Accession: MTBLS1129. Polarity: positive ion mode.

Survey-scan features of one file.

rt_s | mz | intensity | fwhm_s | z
639 | 197.915 | 1.2e4 | 3 | -
639 | 165.112 | 1.1e4 | 5 | -
639 | 91.505 | 1.1e4 | 5 | -
639 | 163.097 | 1.0e4 | 5 | -
639 | 101.950 | 7.3e3 | 8 | -
639 | 261.891 | 6.8e3 | 4 | -
639 | 259.895 | 5.6e3 | 5 | -
639 | 154.003 | 5.2e3 | 14 | -
639 | 166.101 | 5.0e3 | 3 | -
639 | 186.956 | 1.3e4 | 6 | -
639 | 278.891 | 1.3e4 | 3 | -
639 | 68.994 | 1.2e4 | 19 | -
639 | 99.512 | 9.1e3 | 6 | -
639 | 129.953 | 8.2e3 | 46 | -
639 | 100.510 | 4.7e3 | 6 | -
639 | 118.064 | 1.7e4 | 10 | 1
639 | 156.984 | 9.2e3 | 4 | -
640 | 169.977 | 3.2e4 | 27 | -
640 | 81.521 | 3.1e4 | 8 | -
640 | 149.956 | 9.1e3 | 7 | -
640 | 265.903 | 5.9e3 | 6 | -
640 | 262.915 | 5.8e3 | 4 | -
640 | 209.942 | 5.3e3 | 10 | -
640 | 111.983 | 2.1e4 | 14 | -
640 | 61.008 | 1.1e4 | 8 | -
640 | 189.961 | 6.3e3 | 7 | -
640 | 136.462 | 4.8e3 | 10 | -
640 | 73.532 | 5.6e3 | 10 | -
641 | 275.888 | 1.9e4 | 9 | -
641 | 184.986 | 4.8e3 | 8 | -
641 | 392.814 | 1.5e4 | 6 | -
641 | 176.971 | 9.7e3 | 18 | -
641 | 347.817 | 9.7e3 | 19 | -
641 | 258.883 | 1.3e4 | 2 | -
641 | 156.041 | 9.5e3 | 11 | -
642 | 255.945 | 3.4e4 | 4 | -
642 | 260.925 | 2.7e4 | 8 | -
642 | 123.040 | 1.9e4 | 15 | -
642 | 231.907 | 8.0e3 | 7 | -
642 | 232.927 | 1.4e4 | 9 | -
642 | 82.014 | 9.8e3 | 14 | -
642 | 237.907 | 8.0e3 | 5 | -
642 | 257.979 | 5.0e3 | 3 | -
642 | 344.872 | 4.7e3 | 9 | -
642 | 112.956 | 3.4e4 | 13 | -
642 | 167.012 | 2.3e4 | 18 | -
642 | 89.941 | 6.4e3 | 13 | -
642 | 256.954 | 4.8e3 | 8 | -
642 | 244.946 | 5.9e3 | 11 | -
642 | 56.966 | 5.6e3 | 13 | -
643 | 131.969 | 1.2e4 | 7 | -
643 | 236.942 | 1.2e4 | 5 | -
643 | 297.873 | 1.2e4 | 11 | -
644 | 168.023 | 4.9e3 | 15 | -
644 | 241.884 | 5.4e3 | 4 | -
644 | 218.148 | 5.3e3 | 3 | -
645 | 218.151 | 5.4e3 | 6 | -
645 | 191.940 | 7.1e3 | 24 | -
645 | 226.955 | 4.5e3 | 6 | -
645 | 236.939 | 1.1e4 | 6 | -
645 | 148.976 | 7.8e3 | 15 | -
646 | 171.992 | 1.7e4 | 22 | -
647 | 288.923 | 5.0e3 | 9 | -
647 | 302.927 | 8.8e3 | 16 | -
647 | 199.188 | 5.4e3 | 37 | -
648 | 218.974 | 1.6e4 | 20 | -
648 | 248.897 | 7.1e3 | 7 | -
648 | 261.898 | 6.3e3 | 3 | -
648 | 165.981 | 5.8e3 | 7 | -
648 | 146.978 | 1.2e4 | 16 | -
650 | 98.512 | 8.7e3 | 22 | -
650 | 115.978 | 6.8e3 | 41 | -
650 | 307.904 | 6.5e3 | 37 | -
650 | 241.884 | 4.4e3 | 8 | -
650 | 234.949 | 7.2e3 | 3 | -
651 | 259.892 | 7.8e3 | 5 | -
651 | 289.927 | 6.2e3 | 14 | -
651 | 261.898 | 6.4e3 | 2 | -
651 | 232.924 | 5.8e3 | 4 | -
651 | 199.976 | 5.6e3 | 22 | -
651 | 258.887 | 1.3e4 | 14 | -
653 | 236.939 | 9.8e3 | 5 | -
653 | 166.470 | 5.1e3 | 22 | -
653 | 318.899 | 1.1e4 | 19 | -
653 | 195.959 | 6.2e3 | 15 | -
653 | 111.971 | 1.5e4 | 5 | -
653 | 114.966 | 1.5e4 | 37 | -
654 | 234.946 | 8.2e3 | 4 | -
655 | 248.897 | 6.7e3 | 3 | -
655 | 336.908 | 4.9e3 | 32 | -
655 | 259.892 | 1.0e4 | 5 | -
655 | 155.990 | 5.7e3 | 4 | -
656 | 255.942 | 1.4e4 | 6 | -
656 | 247.894 | 5.5e3 | 6 | -
656 | 295.881 | 4.8e3 | 28 | -
656 | 323.878 | 5.9e3 | 33 | -
657 | 219.899 | 8.6e3 | 6 | -
657 | 145.956 | 6.4e3 | 32 | -
657 | 276.895 | 1.1e4 | 23 | -
657 | 236.939 | 9.3e3 | 3 | -
657 | 334.870 | 7.3e3 | 22 | -
658 | 131.930 | 1.1e4 | 50 | -
658 | 111.969 | 1.6e4 | 3 | -
659 | 246.861 | 4.9e3 | 7 | -
659 | 259.895 | 1.1e4 | 3 | -
659 | 248.900 | 6.6e3 | 4 | -
659 | 72.938 | 4.7e3 | 47 | -
660 | 316.052 | 3.5e4 | 1 | -
660 | 88.951 | 3.0e4 | 1 | -
660 | 198.938 | 2.1e4 | 2 | -
660 | 100.110 | 1.3e4 | 2 | -
660 | 131.083 | 1.3e4 | 1 | -
660 | 220.870 | 9.0e3 | 2 | -
660 | 229.139 | 4.8e3 | 6 | -
660 | 287.888 | 2.6e4 | 23 | -
660 | 276.899 | 9.7e3 | 2 | -
660 | 236.942 | 9.2e3 | 3 | -
661 | 200.995 | 1.4e4 | 34 | -
662 | 259.895 | 1.0e4 | 4 | -
662 | 255.942 | 1.2e4 | 7 | -
662 | 276.895 | 9.1e3 | 2 | -
663 | 111.970 | 1.4e4 | 2 | -
663 | 277.863 | 5.9e3 | 22 | -
663 | 236.939 | 8.3e3 | 3 | -
663 | 193.927 | 4.5e3 | 3 | -
664 | 248.900 | 6.1e3 | 6 | -
664 | 260.925 | 5.9e3 | 6 | -
664 | 155.976 | 5.8e3 | 4 | -
665 | 276.899 | 9.0e3 | 7 | -
665 | 219.899 | 7.2e3 | 28 | -
665 | 318.898 | 6.2e3 | 14 | -
667 | 247.894 | 4.9e3 | 35 | -
668 | 260.925 | 5.3e3 | 13 | -
669 | 155.976 | 5.4e3 | 7 | -
669 | 316.056 | 5.2e3 | 3 | -
669 | 234.946 | 5.9e3 | 2 | -
670 | 191.941 | 5.8e3 | 26 | -
670 | 305.900 | 5.6e3 | 31 | -
670 | 261.898 | 4.9e3 | 3 | -
671 | 276.895 | 6.5e3 | 3 | -
671 | 248.897 | 5.0e3 | 4 | -
672 | 236.942 | 8.2e3 | 4 | -
672 | 248.900 | 5.2e3 | 8 | -
673 | 234.946 | 4.4e3 | 14 | -
674 | 276.899 | 6.1e3 | 2 | -
675 | 176.970 | 4.9e3 | 4 | -
678 | 273.951 | 1.3e4 | 5 | -
678 | 176.974 | 5.5e3 | 3 | -
679 | 236.939 | 8.4e3 | 2 | -
681 | 279.096 | 6.3e3 | 8 | -
681 | 276.895 | 4.5e3 | 3 | -
681 | 237.074 | 4.5e3 | 21 | -
682 | 260.922 | 4.7e3 | 2 | -
683 | 220.023 | 4.7e3 | 8 | -
685 | 273.951 | 1.3e4 | 5 | -
688 | 236.939 | 7.2e3 | 5 | -
690 | 88.951 | 3.1e4 | 2 | -
690 | 198.938 | 2.0e4 | 1 | -
690 | 100.110 | 1.6e4 | 2 | -
690 | 188.916 | 1.5e4 | 3 | -
690 | 220.871 | 1.4e4 | 2 | -
690 | 350.831 | 1.1e4 | 3 | -
690 | 77.042 | 8.3e3 | 4 | -
690 | 199.186 | 5.7e3 | 2 | -
690 | 480.781 | 4.9e3 | 2 | -
690 | 229.139 | 4.6e3 | 15 | -
690 | 273.951 | 1.5e4 | 7 | -
691 | 230.889 | 1.2e4 | 14 | -
693 | 232.930 | 6.0e3 | 3 | -
694 | 236.939 | 7.1e3 | 3 | -
695 | 290.945 | 6.8e3 | 26 | -
697 | 257.975 | 6.0e3 | 12 | -
698 | 273.955 | 1.3e4 | 4 | -
700 | 220.169 | 4.7e3 | 2 | -
700 | 272.933 | 4.6e3 | 6 | -
700 | 273.955 | 1.3e4 | 3 | -
703 | 185.115 | 7.0e3 | 66 | -
703 | 232.927 | 6.3e3 | 6 | -
704 | 273.951 | 1.4e4 | 2 | -
706 | 230.889 | 8.9e3 | 10 | -
706 | 257.975 | 6.2e3 | 4 | -
706 | 255.942 | 9.1e3 | 6 | -
707 | 232.927 | 6.0e3 | 3 | -
708 | 165.049 | 6.1e3 | 2 | -
710 | 220.166 | 4.7e3 | 10 | -
711 | 273.955 | 1.4e4 | 7 | -
711 | 232.930 | 6.6e3 | 3 | -
711 | 273.951 | 1.3e4 | 6 | -
711 | 237.071 | 4.5e3 | 2 | -
714 | 255.945 | 9.0e3 | 4 | -
714 | 232.927 | 6.9e3 | 5 | -
718 | 257.979 | 6.9e3 | 2 | -
